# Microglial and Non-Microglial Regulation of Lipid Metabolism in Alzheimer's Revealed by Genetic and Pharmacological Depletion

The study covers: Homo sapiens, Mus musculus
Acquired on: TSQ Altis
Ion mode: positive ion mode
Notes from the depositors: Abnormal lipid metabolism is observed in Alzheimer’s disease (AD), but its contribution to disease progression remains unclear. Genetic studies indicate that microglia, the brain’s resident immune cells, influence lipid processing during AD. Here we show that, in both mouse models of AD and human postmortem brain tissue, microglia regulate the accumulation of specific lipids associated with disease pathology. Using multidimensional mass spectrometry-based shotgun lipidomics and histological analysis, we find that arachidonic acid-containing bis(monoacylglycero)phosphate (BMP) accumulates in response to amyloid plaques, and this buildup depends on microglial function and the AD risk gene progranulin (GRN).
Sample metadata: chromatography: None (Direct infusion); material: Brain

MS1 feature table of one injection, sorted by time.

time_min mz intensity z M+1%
5.59 630.5 2.8e5 - -
5.59 703.7 2.8e5 - -
5.60 777.4 6.7e5 - -
5.60 671.5 5.6e5 - -
5.60 966.4 4.4e5 - -
5.60 640.5 3.7e5 - -
5.60 910.3 3.3e5 - -
5.60 611.6 3.0e5 - -
5.62 609.9 3.6e5 - -
5.62 691.0 2.9e5 - -
5.62 919.4 2.8e5 - -
5.63 658.1 3.4e5 - -
5.63 622.2 3.2e5 - -
5.63 996.7 3.0e5 - -
5.64 618.3 4.6e5 - -
5.64 873.3 3.6e5 - -
5.64 616.8 3.6e5 - -
5.64 727.7 3.0e5 - -
5.64 667.6 3.0e5 - -
5.64 730.7 3.0e5 - -
5.64 622.9 2.9e5 - -
5.66 783.7 5.3e5 - -
5.66 893.4 5.1e5 - -
5.66 665.5 3.8e5 - -
5.66 921.5 3.3e5 - -
5.66 750.7 3.0e5 - -
5.66 749.7 2.8e5 - -
5.67 905.5 4.3e5 1 61
5.67 953.3 2.9e5 - -
5.68 990.7 3.3e5 - -
5.68 717.0 2.7e5 - -
5.70 804.3 4.9e5 - -
5.70 702.4 2.9e5 - -
5.70 716.3 2.8e5 - -
5.71 936.5 3.0e5 - -
5.71 656.2 2.8e5 - -
5.72 687.8 3.1e5 - -
5.74 836.2 4.1e5 - -
5.74 602.2 4.1e5 - -
5.74 922.5 3.6e5 - -
